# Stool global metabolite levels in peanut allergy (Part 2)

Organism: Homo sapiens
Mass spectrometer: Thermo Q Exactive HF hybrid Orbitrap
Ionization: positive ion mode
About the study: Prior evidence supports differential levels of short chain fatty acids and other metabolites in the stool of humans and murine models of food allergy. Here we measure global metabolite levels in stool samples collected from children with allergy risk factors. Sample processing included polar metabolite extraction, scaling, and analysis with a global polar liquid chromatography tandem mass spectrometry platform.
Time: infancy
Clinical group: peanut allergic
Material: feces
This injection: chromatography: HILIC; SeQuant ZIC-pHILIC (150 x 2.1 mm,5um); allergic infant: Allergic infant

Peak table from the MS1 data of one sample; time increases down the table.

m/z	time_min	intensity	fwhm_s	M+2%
68.050	11.86	3.6e5	13	-
104.082	11.86	3.2e5	13	-
434.187	11.86	3.1e5	10	-
142.086	11.86	2.6e5	11	-
86.075	11.86	2.4e5	13	-
203.113	11.86	2.2e5	17	-
135.102	11.86	1.9e5	13	-
128.071	11.89	6.9e5	18	-
212.056	11.89	6.8e5	18	-
144.103	11.89	5.1e5	18	-
104.032	11.89	3.0e5	12	-
338.143	11.89	2.8e5	16	-
117.784	11.89	2.7e5	12	-
118.391	11.89	2.7e5	14	-
188.055	11.89	2.6e5	15	-
300.337	11.89	2.6e5	13	-
290.133	11.89	1.9e5	15	-
245.078	11.89	1.9e5	14	-
104.323	11.89	1.8e5	12	-
103.820	11.89	1.5e5	15	-
105.068	11.91	5.7e5	18	-
212.055	11.91	5.5e5	16	-
139.018	11.91	5.1e5	16	-
148.097	11.91	4.6e5	12	-
82.066	11.91	3.9e5	16	-
101.042	11.91	3.7e5	12	-
188.056	11.91	2.7e5	15	-
245.076	11.91	2.7e5	10	-
100.095	11.91	2.6e5	9	-
87.030	11.91	2.5e5	10	-
100.059	11.91	2.5e5	15	-
286.114	11.91	2.2e5	15	-
432.171	11.91	1.9e5	15	-
301.149	11.91	1.7e5	19	-
117.782	11.93	5.9e5	14	-
103.819	11.93	3.3e5	16	-
104.324	11.93	2.8e5	12	-
162.076	11.93	2.7e5	7	-
118.368	11.93	2.1e5	10	-
86.046	11.93	1.8e5	19	-
118.392	11.96	5.2e5	15	-
227.113	11.96	4.1e5	18	-
146.118	11.96	2.8e5	17	-
264.625	11.96	2.6e5	13	-
203.114	11.96	2.3e5	26	-
460.206	11.96	2.1e5	11	-
74.097	11.96	2.0e5	17	-
286.111	11.96	1.9e5	12	-
104.083	11.96	1.7e5	14	-
83.050	11.99	4.5e5	17	-
329.172	11.99	4.5e5	19	-
264.623	11.99	3.0e5	12	-
460.200	11.99	2.9e5	12	-
100.094	11.99	2.6e5	20	-
135.048	11.99	2.5e5	7	-
87.030	11.99	2.3e5	12	-
201.086	11.99	2.2e5	14	-
176.056	12.01	8.0e5	13	-
101.042	12.01	4.2e5	13	-
142.087	12.01	3.5e5	4	-
117.806	12.01	3.2e5	17	-
434.191	12.01	3.1e5	15	-
118.368	12.01	3.0e5	8	-
201.088	12.01	3.0e5	12	-
100.058	12.01	2.9e5	15	-
230.123	12.03	4.1e5	21	-
373.170	12.03	3.7e5	17	-
139.056	12.03	3.7e5	13	-
271.102	12.03	2.5e5	12	-
252.097	12.03	1.9e5	9	-
148.097	12.06	8.3e5	14	-
227.115	12.06	7.2e5	15	-
118.133	12.06	5.1e5	22	-
407.164	12.06	4.7e5	17	-
97.992	12.06	2.3e5	6	-
292.115	12.06	2.3e5	13	-
338.146	12.06	2.1e5	12	-
361.154	12.06	1.9e5	9	-
354.287	12.06	1.7e5	12	-
333.187	12.06	1.6e5	17	-
220.083	12.06	1.6e5	11	-
110.072	12.06	1.4e5	8	-
266.122	12.08	1.0e6	14	-
266.124	12.08	1.0e6	15	-
130.050	12.08	4.6e5	9	-
329.176	12.08	3.6e5	22	-
292.112	12.08	3.2e5	14	-
128.071	12.08	2.7e5	5	-
260.123	12.08	2.4e5	13	-
211.109	12.08	2.3e5	11	-
212.177	12.08	2.1e5	40	-
365.103	12.08	1.9e5	22	-
336.174	12.08	1.9e5	9	-
117.066	12.08	1.8e5	21	-
170.165	12.08	1.5e5	17	-
88.040	12.12	5.7e5	18	-
230.249	12.12	5.0e5	15	-
310.112	12.12	4.6e5	22	-
235.092	12.12	4.5e5	24	-
231.183	12.12	4.0e5	13	-
